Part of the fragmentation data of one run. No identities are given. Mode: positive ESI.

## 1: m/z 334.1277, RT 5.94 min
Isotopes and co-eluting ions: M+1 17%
274.1089;4
294.1153;100
314.1214;72
334.1278;34

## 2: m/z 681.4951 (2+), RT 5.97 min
97.1018;3
100.1126;15
105.0703;9
117.0918;4
122.0970;4
124.0812;3
133.0862;34
177.1124;15
221.1390;5
355.3026;3
364.3580;14
381.3844;69
384.3270;16
400.3214;11
401.3552;5
417.3470;11
645.6301;100

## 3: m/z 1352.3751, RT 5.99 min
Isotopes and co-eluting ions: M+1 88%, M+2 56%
149.0449;30
167.0557;54
168.0572;8
215.2670;29
221.0850;29
225.0430;65
226.0436;11
227.0208;6
239.0951;94
240.0961;22
241.0932;8
281.0514;14
285.0100;33
299.0619;100
300.0628;26
301.0606;15
341.0204;7
344.9766;14
355.0700;61
356.0701;21
357.0684;11
359.0286;67
360.0283;25
361.0276;18
415.0357;15
418.9950;8
429.0896;17
431.0886;7

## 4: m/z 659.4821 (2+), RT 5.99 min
95.0861;4
97.1016;6
102.0682;10
111.1174;4
117.0916;15
124.0809;5
131.0701;6
133.0861;100
134.0895;4
141.1643;3
155.0991;8
175.0961;6
177.1126;45
199.1255;6
221.1391;10
265.1648;4
363.7456;3
373.3431;9
600.4429;4
828.9133;4

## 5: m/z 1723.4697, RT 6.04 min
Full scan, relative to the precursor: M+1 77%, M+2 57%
149.0449;32
167.0555;57
221.0847;30
225.0434;70
226.0435;14
227.0420;7
239.0954;100
240.0952;22
241.0940;10
281.0518;15
285.0098;31
286.0112;7
299.0622;92
300.0622;30
301.0603;19
341.0179;8
344.9767;16
355.0703;44
356.0695;19
357.0669;13
359.0290;60
360.0277;25
361.0260;12
415.0349;11
416.0393;8
418.9950;7
429.0891;13
430.0904;8

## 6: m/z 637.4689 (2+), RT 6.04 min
89.0604;29
95.0861;6
109.1016;8
133.0862;23
135.1171;3
145.1020;7
147.1169;6
159.1172;9
173.1331;4
177.1122;8
199.1486;4
213.1640;6
227.1797;4
253.1956;12
255.2104;4
337.0243;12
381.3155;7
393.0870;16
469.1157;6
525.1808;36
581.2433;100
582.2465;6

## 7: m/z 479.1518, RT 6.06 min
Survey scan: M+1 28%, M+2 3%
97.0112;100
479.1517;8

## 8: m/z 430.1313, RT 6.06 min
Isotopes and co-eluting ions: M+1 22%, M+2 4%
97.0112;100
430.1310;6

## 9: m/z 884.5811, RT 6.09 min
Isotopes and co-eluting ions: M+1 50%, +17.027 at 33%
86.0971;8
184.0736;100

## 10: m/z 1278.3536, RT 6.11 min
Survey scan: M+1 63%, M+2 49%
91.0579;21
149.0454;31
167.0560;62
221.0854;32
225.0435;64
226.0445;10
227.0222;8
239.0956;98
240.0961;19
241.0939;7
281.0528;14
285.0096;32
286.0119;11
299.0623;100
300.0621;31
301.0615;16
344.9784;12
355.0695;64
356.0721;22
357.0698;14
359.0291;68
360.0297;23
361.0273;16
415.0392;16
416.0398;8
418.9953;9
429.0909;16
709.3343;13

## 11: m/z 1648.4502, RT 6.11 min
149.0453;30
167.0560;58
221.0849;30
225.0432;83
226.0431;11
227.0224;10
239.0953;100
239.1208;7
240.0968;13
281.0522;12
285.0101;37
286.0113;8
295.1035;6
299.0618;97
300.0632;26
301.0609;10
344.9782;11
355.0703;58
356.0709;15
357.0684;8
359.0291;61
360.0305;21
361.0261;7
415.0383;14
416.0370;6
418.9931;7
429.0893;15
712.0466;14

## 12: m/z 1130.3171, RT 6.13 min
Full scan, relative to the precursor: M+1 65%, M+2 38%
91.0579;39
149.0452;39
167.0557;60
221.0850;39
225.0430;61
226.0443;11
239.0953;100
240.0962;22
241.0941;11
281.0517;15
285.0091;36
286.0111;14
299.0620;100
300.0627;33
301.0603;23
341.0189;11
344.9761;15
355.0704;79
356.0706;38
357.0689;30
359.0294;79
360.0302;31
361.0258;27
415.0379;16
418.9955;11
429.0894;19
430.0889;13
431.0885;11

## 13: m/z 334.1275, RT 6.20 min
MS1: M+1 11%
274.1086;3
294.1153;100
314.1215;77
334.1277;36

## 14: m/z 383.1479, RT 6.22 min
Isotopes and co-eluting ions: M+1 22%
81.0704;1
210.0907;1
343.1355;29
363.1419;15
383.1481;100

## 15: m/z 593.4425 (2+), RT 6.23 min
83.0861;4
85.1019;9
87.0448;11
89.0603;100
95.0859;4
97.1018;6
102.0682;10
117.0917;6
124.0808;6
131.0705;4
133.0861;67
155.0994;8
175.0980;5
177.1122;27
199.1257;7
215.1257;43
221.1389;7

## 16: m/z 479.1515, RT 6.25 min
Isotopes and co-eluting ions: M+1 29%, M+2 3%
97.0112;100
479.1519;8

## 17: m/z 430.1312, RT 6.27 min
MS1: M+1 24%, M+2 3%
97.0112;100
430.1312;6

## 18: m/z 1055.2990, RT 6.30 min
73.0475;57
91.0580;31
149.0453;34
167.0556;44
168.0561;7
221.0849;28
222.0857;7
225.0432;45
226.0431;12
239.0953;73
240.0963;19
281.0504;13
285.0105;35
286.0106;9
299.0619;100
300.0627;33
341.0186;9
344.9760;14
345.9765;7
355.0702;69
356.0710;35
359.0288;56
360.0296;27
415.0374;17
416.0371;8
418.9957;8
429.0883;12
430.0887;7

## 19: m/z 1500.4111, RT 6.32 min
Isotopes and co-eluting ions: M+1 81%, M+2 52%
149.0452;30
167.0558;60
216.8312;27
221.0849;35
225.0432;67
226.0434;11
227.0212;8
239.0953;95
240.0951;21
241.0926;10
281.0519;12
285.0103;32
299.0621;100
300.0633;21
301.0601;16
341.0182;7
344.9760;16
355.0702;54
356.0711;16
357.0691;9
359.0288;68
360.0287;19
361.0269;9
415.0371;13
416.0356;7
418.9974;8
429.0887;13
430.0918;7

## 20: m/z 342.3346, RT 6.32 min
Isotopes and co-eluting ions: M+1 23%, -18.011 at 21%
73.0475;1
91.0581;1
240.2330;2
342.3348;100

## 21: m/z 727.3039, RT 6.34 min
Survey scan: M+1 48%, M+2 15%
55.0548;1
57.0706;2
60.9216;3
87.0448;1
89.0603;3
130.1742;1
133.0860;2
178.0840;1
184.0742;3
227.1992;1
617.9406;1
704.2323;2
727.3041;100

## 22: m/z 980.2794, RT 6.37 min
73.0475;36
91.0580;34
149.0450;27
167.0558;44
221.0848;21
225.0432;39
227.0229;4
239.0952;63
281.0517;14
285.0096;21
295.1028;4
299.0622;100
324.9898;5
341.0193;9
344.9772;14
355.0705;54
359.0290;81
400.9831;5
415.0372;23
418.9961;9
429.0895;22
475.0006;4

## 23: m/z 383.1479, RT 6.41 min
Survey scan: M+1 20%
81.0704;1
109.1015;1
210.0905;1
216.9419;2
343.1357;28
360.0285;1
363.1418;15
383.1482;100

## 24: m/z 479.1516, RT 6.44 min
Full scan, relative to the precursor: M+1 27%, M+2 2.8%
97.0112;100
479.1519;8

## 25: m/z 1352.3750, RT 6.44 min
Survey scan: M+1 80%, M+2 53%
149.0453;27
167.0556;59
215.1361;8
215.1608;36
221.0848;28
222.0864;8
225.0433;69
226.0445;13
239.0952;91
240.0949;16
241.0939;12
281.0526;11
285.0095;32
286.0101;8
299.0620;100
300.0629;33
301.0600;16
341.0208;8
344.9760;15
355.0705;59
356.0690;23
357.0685;17
359.0290;68
360.0297;26
361.0271;14
415.0349;14
418.9948;8
429.0904;18

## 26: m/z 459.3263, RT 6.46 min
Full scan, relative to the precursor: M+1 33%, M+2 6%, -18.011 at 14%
69.0706;23
81.0706;16
95.0860;23
97.0650;9
107.0860;10
109.1017;10
113.0964;16
119.0495;23
119.0859;16
121.1017;15
123.1173;10
133.0650;56
133.1013;13
137.0961;16
139.1120;17
145.1010;12
147.1166;10
157.1014;15
159.1168;10
165.1279;10
171.1174;10
185.1319;9
189.1277;18
191.1432;13
203.1434;41
215.1437;14
441.3161;10
459.3234;100

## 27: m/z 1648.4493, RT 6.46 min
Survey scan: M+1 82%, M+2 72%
149.0451;31
167.0559;55
168.0563;8
221.0851;35
225.0436;77
226.0448;15
239.0955;100
240.0968;17
241.0927;5
281.0523;13
285.0099;34
286.0119;6
299.0622;96
300.0630;28
301.0607;10
344.9781;15
355.0707;53
356.0707;20
357.0686;10
359.0294;56
360.0280;18
361.0295;11
415.0390;10
418.9918;7
419.9955;6
429.0904;12
431.0876;6
712.1677;11

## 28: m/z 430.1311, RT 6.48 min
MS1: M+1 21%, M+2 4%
97.0112;100
430.1322;5

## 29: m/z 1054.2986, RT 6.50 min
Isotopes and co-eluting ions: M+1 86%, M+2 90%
73.0476;52
91.0580;30
149.0453;25
167.0558;43
221.0845;25
223.0646;3
225.0197;3
225.0436;45
227.0215;5
239.0955;74
268.9790;4
281.0512;13
285.0101;35
295.1018;5
299.0624;100
324.9851;3
341.0190;6
344.9767;19
355.0707;86
359.0295;64
373.0821;4
400.9842;7
415.0374;25
418.9956;11
429.0908;14
475.0016;4
703.1395;5

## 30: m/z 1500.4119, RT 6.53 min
149.0450;24
167.0557;55
215.9920;27
216.0183;6
221.0845;30
222.0848;8
225.0432;69
226.0437;14
239.0955;100
240.0958;17
241.0932;7
281.0519;13
285.0098;33
286.0101;9
299.0621;99
300.0624;29
301.0615;12
344.9788;14
355.0703;47
356.0704;23
357.0693;10
359.0290;68
360.0302;17
361.0262;10
415.0376;14
418.9964;9
429.0919;14
430.0896;7

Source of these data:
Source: Danio rerio
Acquired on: Thermo Q Exactive HF-X Orbitrap
Time: 4 weeks
Material: muscle
Genotype: tango2 mutant
Method: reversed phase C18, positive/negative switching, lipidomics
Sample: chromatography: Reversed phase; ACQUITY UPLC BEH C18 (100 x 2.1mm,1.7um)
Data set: Lipidomics of Tango2 Deficient and Wildtype Zebrafish Muscle Tissue
Repository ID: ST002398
